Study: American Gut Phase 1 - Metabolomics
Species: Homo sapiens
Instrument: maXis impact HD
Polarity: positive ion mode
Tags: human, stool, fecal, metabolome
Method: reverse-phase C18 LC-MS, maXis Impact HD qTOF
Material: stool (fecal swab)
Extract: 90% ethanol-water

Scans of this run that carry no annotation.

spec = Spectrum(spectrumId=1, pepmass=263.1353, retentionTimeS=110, peaks=[(89.057, 2.79), (133.103, 2.21), (164.998, 3.56), (199.117, 3.27), (205.047, 2.79), (217.070, 2.88), (217.108, 3.94), (219.116, 2.79), (226.140, 2.40), (236.047, 3.17), (256.152, 2.50), (259.970, 2.11), (261.131, 100.00), (263.136, 27.40)])

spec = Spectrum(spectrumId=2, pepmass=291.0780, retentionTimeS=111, peaks=[(115.008, 11.22), (131.083, 11.22), (132.106, 10.88), (144.117, 9.86), (154.100, 12.58), (159.078, 13.60), (177.046, 22.10), (189.044, 15.64), (239.101, 11.56), (242.890, 14.63), (244.164, 10.88), (265.096, 13.26), (267.114, 10.88), (289.092, 100.00)])

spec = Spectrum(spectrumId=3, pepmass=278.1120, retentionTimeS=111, peaks=[(85.010, 12.56), (86.097, 15.46), (128.068, 13.53), (133.988, 15.94), (163.023, 15.94), (167.046, 12.56), (172.977, 14.01), (176.038, 15.46), (217.061, 16.43), (240.161, 12.07), (259.128, 14.98), (260.119, 14.49), (276.114, 100.00), (278.108, 33.33)])

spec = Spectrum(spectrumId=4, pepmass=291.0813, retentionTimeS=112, peaks=[(117.060, 9.69), (130.090, 8.90), (133.023, 8.37), (143.122, 17.80), (147.060, 8.37), (156.049, 8.37), (159.071, 8.90), (177.042, 13.35), (181.062, 8.64), (218.075, 11.25), (221.070, 10.99), (274.104, 11.25), (289.091, 94.48), (291.085, 100.00)])

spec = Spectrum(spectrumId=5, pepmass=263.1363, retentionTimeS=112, peaks=[(261.132, 100.00), (263.137, 28.22)])

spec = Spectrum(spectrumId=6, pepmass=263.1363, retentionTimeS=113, peaks=[(261.132, 100.00), (263.137, 24.79)])

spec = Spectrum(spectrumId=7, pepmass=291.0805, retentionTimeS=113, peaks=[(84.961, 4.36), (133.016, 7.05), (151.029, 6.60), (177.089, 5.48), (195.053, 6.04), (202.013, 3.92), (221.085, 4.36), (222.018, 4.14), (265.102, 4.14), (274.145, 5.03), (288.996, 4.25), (289.054, 6.04), (289.091, 55.03), (291.082, 100.00)])

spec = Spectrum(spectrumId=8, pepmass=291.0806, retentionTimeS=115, peaks=[(108.957, 4.32), (115.011, 5.28), (152.188, 5.28), (177.041, 13.81), (179.002, 5.64), (193.091, 4.20), (195.056, 8.88), (221.073, 5.40), (231.080, 9.48), (255.021, 4.92), (265.095, 11.77), (271.144, 4.92), (289.090, 70.46), (291.083, 100.00)])

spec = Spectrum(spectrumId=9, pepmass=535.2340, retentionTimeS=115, peaks=[(136.036, 8.69), (223.085, 7.35), (256.098, 6.90), (261.130, 23.61), (278.125, 7.13), (297.090, 100.00), (299.088, 8.47), (299.994, 6.68), (305.062, 6.23), (316.151, 6.23), (322.899, 7.79), (339.127, 6.68), (514.231, 8.69), (516.101, 8.69)])

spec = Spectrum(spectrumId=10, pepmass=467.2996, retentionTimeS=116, peaks=[(86.094, 11.24), (116.072, 10.66), (117.072, 7.50), (215.101, 9.51), (229.156, 100.00), (230.164, 15.56), (231.165, 12.68), (258.027, 7.50), (273.061, 6.92), (274.076, 12.96), (285.985, 9.22), (291.086, 6.92), (441.130, 9.80), (450.939, 10.66)])

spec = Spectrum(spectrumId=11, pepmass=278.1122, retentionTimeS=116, peaks=[(86.027, 7.21), (114.062, 9.75), (148.066, 6.57), (152.071, 8.05), (181.104, 8.90), (190.050, 6.57), (197.122, 6.78), (213.932, 6.78), (215.068, 7.21), (218.107, 13.14), (251.084, 7.84), (276.070, 7.21), (276.113, 100.00), (278.111, 21.83)])

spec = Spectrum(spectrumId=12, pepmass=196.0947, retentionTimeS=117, peaks=[(84.079, 9.15), (89.059, 19.93), (109.957, 10.46), (123.097, 9.80), (126.092, 8.83), (127.970, 8.83), (128.951, 9.15), (139.052, 8.83), (152.074, 8.17), (163.116, 19.60), (174.078, 13.40), (179.073, 10.13), (186.128, 9.80), (196.095, 100.00)])

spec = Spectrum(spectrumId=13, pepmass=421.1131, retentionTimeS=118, peaks=[(125.025, 5.82), (132.089, 4.87), (136.062, 4.72), (166.056, 5.19), (184.069, 9.59), (196.082, 7.07), (213.112, 5.19), (217.036, 5.35), (239.086, 7.39), (251.116, 4.56), (334.257, 5.19), (363.433, 5.35), (418.061, 5.82), (421.115, 100.00)])

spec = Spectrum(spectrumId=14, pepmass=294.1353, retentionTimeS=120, peaks=[(86.094, 21.83), (119.073, 14.70), (120.082, 19.82), (129.071, 11.13), (131.051, 10.02), (166.087, 28.52), (170.100, 15.81), (230.118, 42.31), (231.124, 12.92), (244.080, 9.13), (248.127, 93.55), (249.134, 10.91), (274.999, 9.80), (294.132, 100.00)])

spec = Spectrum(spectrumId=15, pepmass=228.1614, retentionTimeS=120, peaks=[(84.081, 4.63), (86.096, 27.32), (116.071, 100.00), (128.069, 24.60), (129.070, 4.47), (136.954, 5.27), (183.049, 4.95), (196.138, 5.43), (204.967, 3.99), (208.083, 4.79), (210.023, 5.27), (210.084, 6.71), (213.193, 4.31), (228.161, 20.29)])

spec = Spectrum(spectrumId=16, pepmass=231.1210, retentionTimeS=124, peaks=[(83.052, 7.86), (99.082, 11.32), (121.063, 7.55), (129.100, 8.49), (139.057, 11.63), (158.931, 7.23), (168.062, 11.63), (170.045, 15.10), (176.063, 8.18), (185.095, 13.83), (186.101, 10.38), (195.108, 9.75), (213.157, 8.18), (231.123, 100.00)])

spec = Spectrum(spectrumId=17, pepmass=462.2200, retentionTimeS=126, peaks=[(105.070, 11.33), (129.100, 11.98), (144.069, 17.48), (145.013, 11.98), (152.028, 11.00), (156.099, 11.00), (183.114, 13.59), (214.064, 11.00), (215.081, 11.65), (225.032, 11.98), (229.126, 11.00), (326.179, 13.59), (436.139, 16.83), (462.218, 100.00)])

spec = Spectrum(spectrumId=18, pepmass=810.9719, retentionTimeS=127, peaks=[(127.059, 15.25), (138.055, 39.04), (144.067, 13.16), (146.085, 13.16), (168.067, 12.71), (170.081, 33.96), (188.093, 100.00), (189.095, 21.47), (190.092, 9.24), (218.067, 9.47), (405.148, 18.02), (608.229, 37.40), (609.244, 12.01), (810.979, 9.93)])

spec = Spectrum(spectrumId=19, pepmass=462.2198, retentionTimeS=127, peaks=[(151.146, 9.39), (159.059, 10.52), (183.115, 9.39), (215.086, 10.74), (217.069, 7.60), (217.086, 7.39), (225.012, 7.60), (267.181, 8.28), (271.212, 9.39), (276.290, 7.60), (281.209, 9.84), (388.185, 8.28), (406.207, 8.28), (462.224, 100.00)])

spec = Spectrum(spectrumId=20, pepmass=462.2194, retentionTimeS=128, peaks=[(133.083, 5.09), (244.097, 7.82), (283.175, 5.58), (286.168, 9.80), (303.181, 6.95), (305.147, 4.96), (316.217, 5.21), (337.173, 6.20), (350.163, 5.58), (359.219, 6.57), (406.193, 6.20), (434.234, 5.09), (460.119, 5.71), (462.220, 100.00)])

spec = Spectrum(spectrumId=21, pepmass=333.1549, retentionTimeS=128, peaks=[(126.080, 15.89), (133.821, 13.08), (140.071, 9.97), (162.099, 10.59), (163.025, 11.53), (203.104, 10.28), (213.124, 10.90), (217.136, 10.28), (239.084, 10.28), (247.148, 20.25), (248.164, 10.59), (290.177, 13.71), (313.142, 10.90), (333.158, 100.00)])

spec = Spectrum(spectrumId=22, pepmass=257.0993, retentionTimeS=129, peaks=[(84.081, 7.98), (107.050, 9.05), (143.071, 9.05), (158.070, 7.45), (159.099, 7.18), (173.096, 6.92), (175.113, 7.45), (189.996, 8.51), (195.103, 9.05), (198.057, 9.84), (213.102, 8.78), (238.098, 8.78), (239.173, 13.29), (257.100, 100.00)])

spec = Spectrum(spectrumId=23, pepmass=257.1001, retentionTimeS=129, peaks=[(128.105, 6.40), (133.087, 7.23), (140.078, 6.82), (142.118, 6.20), (147.115, 6.20), (159.148, 7.85), (166.070, 6.20), (166.977, 6.20), (198.999, 6.61), (235.963, 6.61), (241.146, 9.92), (241.859, 6.40), (242.951, 7.03), (257.100, 100.00)])

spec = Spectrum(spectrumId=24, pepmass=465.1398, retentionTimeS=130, peaks=[(176.035, 4.54), (195.064, 5.77), (215.089, 6.01), (216.199, 4.17), (221.005, 4.42), (239.083, 9.45), (243.122, 5.77), (266.079, 8.83), (267.133, 4.17), (312.674, 4.29), (445.254, 4.29), (462.222, 42.94), (463.219, 7.98), (465.142, 100.00)])

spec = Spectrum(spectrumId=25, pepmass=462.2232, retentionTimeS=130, peaks=[(159.060, 8.21), (194.091, 7.37), (203.149, 6.37), (215.090, 11.72), (229.114, 6.53), (265.098, 11.05), (337.176, 10.39), (347.177, 7.54), (349.138, 6.70), (397.906, 6.70), (444.212, 7.04), (459.124, 15.41), (460.121, 8.04), (462.217, 100.00)])

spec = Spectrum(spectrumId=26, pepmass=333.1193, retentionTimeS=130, peaks=[(109.074, 5.59), (117.071, 5.75), (136.100, 5.59), (151.832, 5.43), (197.059, 5.75), (217.138, 5.75), (245.098, 6.39), (247.141, 6.55), (257.096, 8.15), (275.113, 10.38), (314.111, 5.43), (315.142, 7.03), (331.197, 7.67), (333.116, 100.00)])

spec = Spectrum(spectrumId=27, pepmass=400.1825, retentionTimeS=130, peaks=[(151.074, 10.85), (164.058, 17.59), (166.086, 14.66), (178.071, 12.90), (210.079, 11.15), (220.117, 14.37), (226.003, 11.44), (238.130, 100.00), (239.130, 19.95), (277.083, 10.27), (283.176, 12.90), (337.190, 9.97), (380.180, 12.32), (400.181, 75.98)])

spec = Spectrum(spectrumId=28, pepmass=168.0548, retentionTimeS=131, peaks=[(81.043, 1.89), (97.104, 2.03), (102.971, 3.15), (108.053, 2.24), (115.004, 1.96), (126.045, 12.95), (134.970, 2.52), (135.050, 1.96), (139.053, 5.25), (142.033, 2.45), (147.038, 2.73), (148.058, 8.61), (159.061, 1.96), (168.055, 100.00)])

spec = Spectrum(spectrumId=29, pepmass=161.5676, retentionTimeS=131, peaks=[(100.990, 12.33), (104.029, 9.25), (113.036, 10.13), (119.002, 9.54), (126.043, 37.58), (134.999, 4.99), (135.047, 21.88), (137.009, 11.30), (139.053, 100.00), (139.962, 4.70), (140.051, 4.85), (141.023, 5.29), (145.017, 18.64), (148.057, 68.11)])

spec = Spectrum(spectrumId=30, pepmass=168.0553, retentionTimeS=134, peaks=[(84.959, 2.61), (100.008, 2.22), (104.031, 1.96), (122.037, 2.15), (126.044, 11.80), (135.050, 2.87), (139.052, 16.30), (141.047, 2.35), (146.040, 2.22), (148.058, 9.58), (159.051, 1.96), (162.010, 2.09), (163.026, 3.00), (168.055, 100.00)])

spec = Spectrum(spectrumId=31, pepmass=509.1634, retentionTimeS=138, peaks=[(136.078, 5.77), (158.126, 6.05), (185.101, 5.20), (186.108, 5.62), (237.069, 6.89), (237.124, 4.92), (239.088, 6.05), (278.938, 5.62), (327.200, 5.06), (349.185, 23.07), (430.167, 5.48), (507.142, 8.16), (507.202, 6.89), (509.163, 100.00)])

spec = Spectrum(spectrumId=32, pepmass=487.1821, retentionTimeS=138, peaks=[(154.982, 11.22), (215.139, 16.17), (229.155, 14.86), (253.068, 13.20), (348.158, 10.56), (368.090, 11.55), (393.208, 100.00), (394.212, 21.12), (399.052, 10.89), (409.183, 24.43), (423.216, 17.16), (478.031, 16.17), (484.253, 29.05), (487.181, 96.68)])

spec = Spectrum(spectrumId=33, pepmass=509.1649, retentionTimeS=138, peaks=[(133.090, 2.40), (186.106, 2.47), (233.182, 3.43), (248.903, 2.74), (284.168, 2.88), (287.154, 2.88), (294.112, 2.81), (335.100, 2.95), (349.189, 2.81), (381.149, 3.29), (390.692, 2.60), (391.185, 3.36), (507.255, 4.39), (509.164, 100.00)])

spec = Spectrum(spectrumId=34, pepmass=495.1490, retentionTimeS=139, peaks=[(130.050, 3.83), (158.116, 5.81), (177.074, 5.46), (180.097, 10.69), (181.097, 7.55), (263.158, 3.95), (273.128, 3.83), (287.141, 4.64), (364.130, 4.30), (375.200, 17.19), (395.148, 3.72), (493.136, 4.30), (493.170, 4.30), (495.151, 100.00)])

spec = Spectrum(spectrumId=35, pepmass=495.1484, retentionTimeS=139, peaks=[(154.132, 4.05), (239.094, 5.71), (279.147, 5.36), (356.190, 3.69), (362.030, 4.05), (368.979, 3.57), (375.198, 16.08), (376.129, 5.00), (378.152, 5.00), (384.785, 3.57), (409.061, 4.05), (493.166, 4.52), (493.207, 5.59), (495.150, 100.00)])

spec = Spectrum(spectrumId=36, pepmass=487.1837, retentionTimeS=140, peaks=[(118.082, 17.54), (156.082, 18.96), (195.078, 16.60), (229.091, 17.54), (229.155, 30.34), (233.069, 18.96), (393.207, 100.00), (394.216, 25.60), (395.220, 26.54), (402.172, 16.60), (409.187, 17.06), (458.163, 22.76), (471.176, 20.38), (485.205, 22.29)])

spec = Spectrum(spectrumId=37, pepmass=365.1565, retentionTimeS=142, peaks=[(305.159, 9.96), (363.163, 100.00), (365.158, 75.44)])

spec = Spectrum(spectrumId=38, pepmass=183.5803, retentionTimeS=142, peaks=[(100.990, 7.77), (113.962, 6.32), (119.005, 6.41), (126.044, 24.08), (135.047, 4.87), (139.052, 23.24), (142.998, 5.46), (145.016, 14.95), (148.055, 18.88), (159.970, 6.32), (161.065, 100.00), (163.029, 28.45), (175.029, 5.81), (181.037, 15.89)])

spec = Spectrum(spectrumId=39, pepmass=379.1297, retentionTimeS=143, peaks=[(183.078, 3.05), (189.041, 3.23), (203.063, 4.30), (207.053, 11.11), (221.069, 6.25), (233.074, 3.23), (251.078, 2.02), (252.082, 2.91), (277.096, 20.07), (319.136, 2.63), (321.121, 8.56), (337.099, 3.84), (377.142, 17.76), (379.129, 100.00)])

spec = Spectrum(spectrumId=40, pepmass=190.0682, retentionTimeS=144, peaks=[(117.032, 1.28), (124.033, 1.50), (126.044, 8.81), (133.033, 1.37), (137.965, 1.28), (139.052, 14.21), (140.057, 2.57), (146.038, 1.97), (148.058, 4.75), (152.058, 4.79), (161.065, 32.18), (166.986, 1.54), (168.057, 1.50), (190.068, 100.00)])

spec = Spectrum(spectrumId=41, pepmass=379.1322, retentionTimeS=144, peaks=[(114.090, 2.76), (189.048, 3.70), (200.134, 2.34), (221.073, 2.43), (251.081, 6.56), (259.169, 3.49), (277.094, 2.94), (319.139, 13.17), (320.137, 2.46), (321.119, 4.49), (377.090, 5.04), (377.143, 100.00), (379.133, 83.54)])

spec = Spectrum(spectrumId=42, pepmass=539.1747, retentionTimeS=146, peaks=[(142.942, 6.37), (187.152, 3.43), (233.168, 3.63), (240.083, 3.14), (277.113, 5.20), (366.164, 4.21), (419.221, 11.77), (440.246, 3.53), (449.014, 4.12), (459.213, 3.73), (462.140, 3.53), (522.230, 5.10), (536.252, 3.82), (539.174, 100.00)])

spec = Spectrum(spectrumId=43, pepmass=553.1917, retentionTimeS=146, peaks=[(195.061, 8.98), (221.080, 3.57), (256.101, 4.18), (283.109, 4.49), (288.197, 5.92), (378.144, 3.78), (393.220, 4.90), (417.822, 3.57), (439.247, 5.71), (461.218, 3.67), (473.197, 3.57), (551.201, 5.10), (551.305, 5.61), (553.190, 100.00)])

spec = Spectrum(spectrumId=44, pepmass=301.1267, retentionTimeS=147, peaks=[(89.059, 3.52), (119.913, 2.76), (143.117, 4.56), (144.100, 3.87), (171.113, 2.83), (195.091, 9.67), (198.126, 2.56), (257.097, 4.56), (273.974, 2.62), (274.077, 2.62), (283.189, 4.28), (290.144, 4.21), (291.932, 2.69), (301.125, 100.00)])

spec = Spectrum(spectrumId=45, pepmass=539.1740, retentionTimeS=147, peaks=[(120.080, 4.56), (242.008, 2.88), (247.155, 2.80), (287.164, 3.76), (288.123, 2.72), (307.269, 2.72), (349.178, 4.16), (375.190, 3.68), (400.107, 3.20), (419.223, 17.59), (420.234, 4.16), (439.231, 3.36), (537.220, 4.08), (539.175, 100.00)])

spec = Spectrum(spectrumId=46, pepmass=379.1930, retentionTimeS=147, peaks=[(75.091, 3.58), (104.053, 4.77), (184.146, 4.12), (187.094, 4.12), (210.093, 3.90), (249.132, 3.58), (251.122, 4.12), (300.198, 3.69), (319.139, 6.18), (323.197, 5.75), (347.155, 5.31), (363.045, 3.69), (377.143, 60.40), (379.195, 100.00)])

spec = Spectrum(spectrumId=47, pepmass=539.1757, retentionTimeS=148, peaks=[(142.937, 4.65), (199.083, 4.65), (215.111, 3.36), (251.109, 3.02), (269.142, 4.22), (377.148, 8.88), (419.224, 10.17), (420.230, 3.36), (522.183, 4.40), (536.290, 3.79), (537.201, 3.79), (537.222, 3.88), (537.275, 5.34), (539.175, 100.00)])

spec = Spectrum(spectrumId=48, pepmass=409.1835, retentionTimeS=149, peaks=[(86.097, 1.21), (103.121, 1.31), (104.119, 0.84), (205.094, 1.50), (343.142, 2.03), (371.223, 0.98), (407.190, 40.43), (409.183, 100.00)])

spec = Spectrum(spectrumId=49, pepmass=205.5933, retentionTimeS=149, peaks=[(124.994, 4.83), (126.043, 9.99), (139.054, 14.48), (143.000, 4.91), (145.016, 10.90), (148.055, 12.98), (161.065, 63.56), (163.028, 26.97), (174.073, 10.82), (181.045, 8.91), (183.078, 100.00), (185.070, 4.83), (189.044, 11.65), (195.060, 5.91)])

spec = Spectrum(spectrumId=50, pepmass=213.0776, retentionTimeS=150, peaks=[(112.960, 5.42), (133.021, 4.94), (134.975, 7.02), (144.035, 5.74), (147.039, 42.43), (160.044, 7.02), (162.968, 5.90), (168.055, 5.42), (169.048, 12.60), (179.000, 5.10), (179.999, 8.29), (204.071, 5.42), (205.019, 10.85), (213.078, 100.00)])

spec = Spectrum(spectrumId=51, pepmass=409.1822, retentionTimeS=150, peaks=[(103.121, 1.04), (205.092, 1.30), (251.082, 1.49), (349.185, 3.47), (407.189, 47.19), (409.183, 100.00)])

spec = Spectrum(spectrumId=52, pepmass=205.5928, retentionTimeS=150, peaks=[(119.003, 5.55), (126.042, 15.83), (139.053, 15.37), (145.016, 5.48), (148.059, 12.49), (152.064, 4.61), (161.013, 3.67), (161.066, 82.09), (162.063, 4.75), (163.028, 18.18), (171.035, 3.94), (181.042, 21.26), (183.078, 100.00), (189.043, 16.70)])

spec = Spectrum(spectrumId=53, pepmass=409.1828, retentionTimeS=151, peaks=[(349.184, 11.66), (407.189, 100.00), (409.185, 16.96)])

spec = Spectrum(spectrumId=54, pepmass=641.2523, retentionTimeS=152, peaks=[(89.059, 12.92), (133.087, 18.14), (156.011, 11.36), (177.113, 10.25), (265.163, 2.81), (271.032, 12.92), (272.030, 2.19), (371.227, 100.00), (372.231, 19.69), (373.239, 3.32)])

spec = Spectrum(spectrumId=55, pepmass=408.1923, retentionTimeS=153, peaks=[(349.183, 46.98), (350.189, 7.28), (408.193, 100.00)])

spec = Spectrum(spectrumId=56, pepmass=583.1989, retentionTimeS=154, peaks=[(219.077, 4.71), (266.069, 3.81), (279.109, 3.93), (285.195, 3.70), (450.235, 3.93), (463.126, 3.81), (463.249, 26.37), (481.249, 6.85), (482.269, 4.60), (483.260, 11.11), (485.280, 4.71), (579.197, 4.38), (581.281, 4.82), (583.199, 100.00)])

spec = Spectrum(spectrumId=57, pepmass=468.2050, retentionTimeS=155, peaks=[(143.080, 11.11), (144.100, 12.50), (148.121, 16.66), (154.006, 17.36), (185.983, 14.23), (224.109, 19.79), (270.964, 10.77), (303.139, 13.20), (327.230, 11.11), (347.187, 30.20), (379.150, 20.84), (434.666, 13.54), (450.197, 20.14), (468.202, 100.00)])

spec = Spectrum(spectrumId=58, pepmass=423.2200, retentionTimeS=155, peaks=[(84.041, 2.15), (173.127, 1.81), (227.201, 2.15), (262.034, 1.66), (279.195, 2.40), (345.132, 2.15), (346.073, 2.25), (362.211, 1.81), (363.162, 5.53), (387.397, 1.96), (403.162, 2.25), (411.031, 1.86), (421.167, 42.21), (423.220, 100.00)])

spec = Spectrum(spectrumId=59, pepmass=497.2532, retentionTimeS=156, peaks=[(146.059, 11.63), (151.081, 10.64), (191.105, 13.61), (215.139, 9.90), (223.054, 8.91), (249.038, 8.91), (250.109, 11.39), (261.139, 14.86), (351.153, 14.36), (453.203, 28.96), (485.700, 11.39), (494.679, 9.16), (495.236, 47.53), (497.255, 100.00)])

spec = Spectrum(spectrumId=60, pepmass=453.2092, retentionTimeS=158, peaks=[(133.085, 1.09), (207.055, 1.13), (362.124, 0.72), (393.213, 1.87), (432.203, 0.85), (433.243, 0.71), (451.215, 34.40), (451.282, 0.80), (453.210, 100.00)])

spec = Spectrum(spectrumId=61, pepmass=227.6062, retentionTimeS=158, peaks=[(126.044, 5.38), (139.051, 9.58), (145.017, 10.55), (161.065, 61.54), (162.067, 6.39), (163.029, 21.31), (174.074, 11.98), (181.039, 12.18), (183.080, 46.81), (189.045, 7.86), (196.088, 8.70), (205.092, 100.00), (207.055, 44.29), (225.063, 9.41)])

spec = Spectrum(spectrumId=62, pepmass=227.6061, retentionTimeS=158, peaks=[(126.045, 7.07), (139.049, 3.69), (143.000, 4.24), (145.017, 11.41), (148.058, 8.23), (161.064, 27.65), (163.029, 16.59), (174.073, 3.30), (181.040, 10.08), (183.079, 41.04), (189.044, 14.70), (205.092, 100.00), (207.053, 34.59), (225.064, 5.92)])

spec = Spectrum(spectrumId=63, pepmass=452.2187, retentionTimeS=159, peaks=[(393.211, 55.60), (394.212, 7.98), (452.219, 100.00)])

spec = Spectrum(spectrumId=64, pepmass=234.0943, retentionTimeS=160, peaks=[(116.032, 3.43), (129.892, 3.74), (139.052, 10.60), (145.020, 4.47), (146.042, 9.77), (147.039, 4.47), (148.055, 5.61), (161.065, 21.20), (177.039, 4.78), (183.077, 17.88), (205.093, 12.89), (206.095, 3.64), (207.052, 6.45), (234.095, 100.00)])

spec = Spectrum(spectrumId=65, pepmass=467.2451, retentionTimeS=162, peaks=[(95.086, 1.79), (249.115, 2.25), (251.100, 1.79), (341.113, 2.00), (349.181, 2.46), (397.998, 1.84), (399.698, 2.25), (407.142, 2.15), (407.191, 7.53), (408.202, 4.35), (464.236, 2.25), (465.193, 51.07), (465.264, 3.99), (467.248, 100.00)])

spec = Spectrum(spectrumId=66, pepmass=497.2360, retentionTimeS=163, peaks=[(213.051, 0.55), (249.122, 0.81), (251.075, 0.56), (354.175, 0.84), (355.166, 0.55), (464.355, 0.53), (495.244, 13.06), (497.237, 100.00)])

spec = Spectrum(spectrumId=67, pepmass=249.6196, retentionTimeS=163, peaks=[(139.052, 8.89), (145.017, 14.54), (161.065, 31.69), (163.028, 10.26), (174.072, 8.53), (181.040, 21.79), (183.080, 29.27), (189.045, 19.10), (205.093, 35.84), (207.054, 41.85), (218.102, 5.52), (225.063, 13.72), (227.105, 100.00), (233.068, 22.80)])

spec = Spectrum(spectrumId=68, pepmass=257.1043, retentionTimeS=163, peaks=[(89.059, 14.59), (134.975, 7.81), (138.029, 6.77), (147.039, 51.22), (160.046, 34.57), (161.048, 8.45), (179.003, 12.90), (182.060, 27.66), (204.072, 34.50), (205.020, 17.77), (226.084, 7.49), (235.088, 7.81), (249.042, 14.50), (257.104, 100.00)])

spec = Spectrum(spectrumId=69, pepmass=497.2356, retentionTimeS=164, peaks=[(437.237, 5.71), (438.239, 1.39), (495.241, 56.15), (497.236, 100.00)])

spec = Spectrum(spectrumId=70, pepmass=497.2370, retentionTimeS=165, peaks=[(437.237, 11.97), (438.240, 2.19), (495.241, 100.00), (497.238, 15.99)])

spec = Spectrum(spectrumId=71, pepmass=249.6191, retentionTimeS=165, peaks=[(89.059, 7.42), (126.046, 7.42), (139.051, 10.82), (145.016, 9.39), (161.064, 32.19), (163.030, 15.55), (181.041, 20.48), (183.078, 43.55), (189.044, 20.66), (196.086, 12.88), (205.092, 40.33), (207.054, 57.85), (227.105, 100.00), (233.071, 23.16)])

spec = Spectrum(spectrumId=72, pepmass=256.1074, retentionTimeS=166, peaks=[(138.034, 5.26), (139.052, 6.85), (147.039, 19.36), (148.058, 7.19), (161.065, 23.24), (168.057, 7.81), (174.075, 11.83), (177.044, 5.74), (183.078, 14.11), (196.085, 6.85), (205.090, 17.29), (227.107, 25.44), (234.100, 4.77), (256.108, 100.00)])

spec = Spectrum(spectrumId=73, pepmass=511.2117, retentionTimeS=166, peaks=[(207.054, 2.46), (221.070, 2.42), (224.126, 2.65), (251.081, 2.22), (407.192, 3.70), (409.170, 2.30), (423.189, 1.91), (451.215, 10.25), (460.294, 6.67), (491.255, 21.47), (492.258, 8.03), (508.770, 1.99), (509.221, 77.54), (511.213, 100.00)])

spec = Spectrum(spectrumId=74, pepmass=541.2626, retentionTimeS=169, peaks=[(481.267, 3.69), (539.268, 41.28), (541.261, 100.00)])

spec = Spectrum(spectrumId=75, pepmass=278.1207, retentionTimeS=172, peaks=[(86.096, 6.95), (114.050, 7.64), (139.050, 14.82), (155.043, 6.48), (159.052, 9.03), (161.066, 6.95), (181.063, 15.05), (205.093, 9.26), (224.807, 9.03), (225.090, 8.33), (227.110, 8.33), (250.116, 7.64), (265.101, 8.10), (278.119, 100.00)])

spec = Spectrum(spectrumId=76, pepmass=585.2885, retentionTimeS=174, peaks=[(133.084, 0.83), (171.000, 0.57), (293.143, 0.60), (386.151, 0.54), (583.294, 9.24), (585.289, 100.00)])

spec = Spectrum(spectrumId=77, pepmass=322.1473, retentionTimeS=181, peaks=[(144.076, 9.83), (152.057, 8.99), (159.051, 9.13), (161.067, 9.41), (164.072, 53.81), (181.062, 16.43), (182.081, 15.59), (203.081, 8.57), (205.091, 14.47), (207.055, 8.57), (213.153, 7.73), (247.096, 8.43), (251.081, 8.15), (322.148, 100.00)])

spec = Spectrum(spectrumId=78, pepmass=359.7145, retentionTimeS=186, peaks=[(89.060, 100.00), (133.086, 65.47), (144.077, 38.68), (166.091, 50.56), (177.114, 26.43), (188.104, 42.44), (207.053, 17.83), (210.117, 33.82), (232.130, 15.60), (233.068, 15.57), (277.094, 15.22), (337.172, 28.37), (351.201, 45.85), (351.702, 14.08)])

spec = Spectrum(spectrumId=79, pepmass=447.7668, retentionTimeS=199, peaks=[(89.060, 100.00), (133.085, 79.61), (144.078, 32.47), (166.091, 44.47), (177.112, 49.97), (188.104, 58.03), (210.117, 43.54), (221.140, 28.20), (232.129, 28.44), (254.143, 14.10), (428.266, 16.56), (436.775, 17.50), (439.255, 44.13), (439.760, 22.12)])

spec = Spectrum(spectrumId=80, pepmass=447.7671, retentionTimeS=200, peaks=[(89.060, 100.00), (133.085, 91.93), (144.078, 30.56), (155.101, 13.70), (166.090, 38.10), (177.112, 43.27), (188.103, 57.11), (210.118, 33.49), (221.139, 23.24), (232.131, 28.71), (254.148, 19.86), (428.270, 21.33), (439.251, 52.81), (439.756, 24.48)])

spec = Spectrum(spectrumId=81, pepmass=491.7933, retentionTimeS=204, peaks=[(89.059, 100.00), (90.065, 15.04), (133.085, 68.12), (144.076, 22.89), (166.090, 21.98), (177.112, 49.10), (188.103, 26.03), (210.118, 30.91), (221.136, 18.10), (232.128, 25.59), (254.142, 17.48), (480.805, 14.60), (483.283, 46.12), (483.782, 38.55)])

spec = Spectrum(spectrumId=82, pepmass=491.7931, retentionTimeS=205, peaks=[(89.060, 100.00), (133.087, 85.41), (144.078, 36.28), (166.091, 45.03), (177.112, 60.65), (188.104, 43.96), (210.116, 40.57), (221.140, 53.45), (232.129, 36.99), (254.144, 31.23), (472.291, 29.18), (480.802, 36.02), (483.280, 89.80), (483.780, 52.00)])

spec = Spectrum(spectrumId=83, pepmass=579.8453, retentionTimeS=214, peaks=[(89.059, 50.73), (133.087, 60.06), (177.114, 47.14), (193.051, 19.70), (210.117, 15.14), (221.140, 24.07), (232.132, 20.81), (276.154, 15.71), (568.855, 20.75), (569.354, 21.07), (571.334, 62.84), (571.834, 44.51), (572.341, 19.65), (579.847, 100.00)])

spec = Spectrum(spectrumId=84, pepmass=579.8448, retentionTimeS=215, peaks=[(89.059, 100.00), (133.085, 98.39), (144.076, 19.45), (166.092, 22.24), (177.111, 62.06), (221.139, 23.96), (232.132, 21.70), (243.148, 16.91), (254.144, 17.58), (265.165, 23.96), (568.859, 20.51), (571.334, 52.05), (571.835, 22.90), (579.847, 81.35)])

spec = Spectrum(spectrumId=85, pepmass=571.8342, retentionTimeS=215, peaks=[(87.043, 13.17), (89.059, 100.00), (90.063, 10.27), (133.087, 89.75), (144.076, 17.75), (166.090, 43.97), (177.112, 25.93), (188.104, 23.44), (210.119, 14.43), (221.135, 26.64), (232.127, 23.44), (243.154, 12.76), (569.307, 13.59), (571.841, 15.95)])

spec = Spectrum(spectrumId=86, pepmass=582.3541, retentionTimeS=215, peaks=[(89.059, 52.15), (103.038, 7.18), (124.080, 6.43), (133.086, 100.00), (134.088, 6.32), (155.100, 20.15), (177.112, 65.48), (199.127, 27.05), (221.139, 36.57), (243.152, 17.98), (265.167, 11.85), (571.337, 6.54), (571.834, 5.93), (580.348, 8.75)])

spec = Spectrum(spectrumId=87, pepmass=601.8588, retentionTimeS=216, peaks=[(87.043, 9.11), (89.059, 45.73), (133.086, 40.62), (166.091, 10.99), (177.112, 23.18), (210.118, 11.63), (254.147, 10.44), (590.876, 12.89), (591.375, 16.66), (593.342, 32.57), (593.845, 33.89), (599.381, 15.12), (599.880, 17.02), (601.859, 100.00)])

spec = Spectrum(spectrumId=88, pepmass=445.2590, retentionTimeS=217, peaks=[(99.044, 19.73), (133.096, 35.11), (169.098, 19.73), (177.093, 19.40), (183.120, 23.07), (197.097, 18.05), (283.169, 24.41), (307.171, 20.74), (325.182, 19.73), (349.177, 26.42), (391.233, 23.41), (423.210, 25.07), (427.238, 20.07), (445.255, 100.00)])

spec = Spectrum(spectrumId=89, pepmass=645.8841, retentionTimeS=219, peaks=[(89.060, 33.98), (133.085, 38.94), (166.091, 11.33), (177.112, 19.79), (232.128, 13.18), (254.143, 11.17), (634.895, 18.93), (635.902, 11.40), (637.374, 19.86), (637.873, 10.55), (638.367, 9.54), (643.407, 14.59), (643.914, 12.95), (645.884, 100.00)])

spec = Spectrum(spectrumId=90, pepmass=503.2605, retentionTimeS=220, peaks=[(133.095, 1.08), (187.110, 0.83), (315.230, 0.80), (371.229, 0.90), (429.264, 1.97), (439.239, 0.79), (447.272, 1.15), (448.263, 0.78), (466.297, 0.83), (485.253, 0.89), (487.264, 1.22), (500.355, 1.45), (501.246, 1.78), (503.262, 100.00)])

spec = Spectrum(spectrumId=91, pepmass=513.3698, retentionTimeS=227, peaks=[(89.059, 10.28), (133.087, 7.18), (166.089, 7.33), (177.114, 5.60), (215.129, 51.03), (216.135, 8.29), (221.141, 6.92), (259.154, 5.44), (260.156, 5.40), (479.285, 11.25), (497.293, 13.23), (511.276, 12.88), (511.614, 17.30), (513.370, 100.00)])
